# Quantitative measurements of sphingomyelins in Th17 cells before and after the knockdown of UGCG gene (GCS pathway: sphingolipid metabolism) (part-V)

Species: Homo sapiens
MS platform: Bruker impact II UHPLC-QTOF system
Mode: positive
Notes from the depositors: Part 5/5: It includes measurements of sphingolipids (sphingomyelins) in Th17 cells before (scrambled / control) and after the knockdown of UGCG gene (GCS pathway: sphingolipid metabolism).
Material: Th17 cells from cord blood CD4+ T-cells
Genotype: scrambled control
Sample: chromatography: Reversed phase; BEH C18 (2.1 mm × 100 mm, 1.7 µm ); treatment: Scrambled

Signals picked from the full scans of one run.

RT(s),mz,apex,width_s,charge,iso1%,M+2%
373,944.549,5.9e3,3,1,48,-
373,960.522,3.7e3,3,1,49,-
373,906.463,3.5e3,3,1,47,-
373,922.396,3.1e3,3,-,-,-
373,880.458,2.8e3,3,-,-,-
373,832.521,2.4e3,10,1,70,97
373,920.398,2.1e3,3,-,-,-
373,930.426,2.1e3,3,-,-,-
373,932.426,2.1e3,3,-,-,-
373,950.485,2.0e3,4,1,64,-
373,696.572,1.6e3,3,-,-,-
373,788.754,1.3e3,4,-,-,-
373,876.563,9.7e3,4,1,50,16
373,792.581,4.1e3,4,1,58,-
373,882.457,2.7e3,3,1,42,-
373,896.433,2.3e3,2,-,-,-
373,809.080,1.6e3,2,-,-,-
373,617.546,1.6e3,10,-,-,-
373,986.526,1.5e3,13,-,-,-
373,937.486,1.2e3,4,-,-,-
373,745.542,1.1e3,3,-,-,-
374,796.072,6.1e3,4,1,22,-
374,911.554,5.3e3,4,1,53,-
374,889.571,2.8e3,4,1,65,-
374,760.839,2.2e3,7,-,-,-
374,712.523,2.1e3,3,-,-,-
374,818.631,1.8e3,7,-,-,-
374,786.388,1.7e3,6,-,-,-
374,738.479,1.5e3,6,-,-,-
374,764.441,1.4e3,4,-,-,-
374,632.556,1.3e3,2,-,-,-
374,787.077,1.1e3,2,-,-,-
374,860.531,1.0e3,8,-,-,-
374,841.608,1.0e3,6,-,-,-
374,838.553,5.3e3,24,1,52,-
374,650.508,4.0e3,4,1,40,-
374,864.563,2.4e3,7,-,-,-
374,761.753,2.2e3,7,-,-,-
374,787.428,1.5e3,15,-,-,-
374,786.946,1.5e3,4,-,-,-
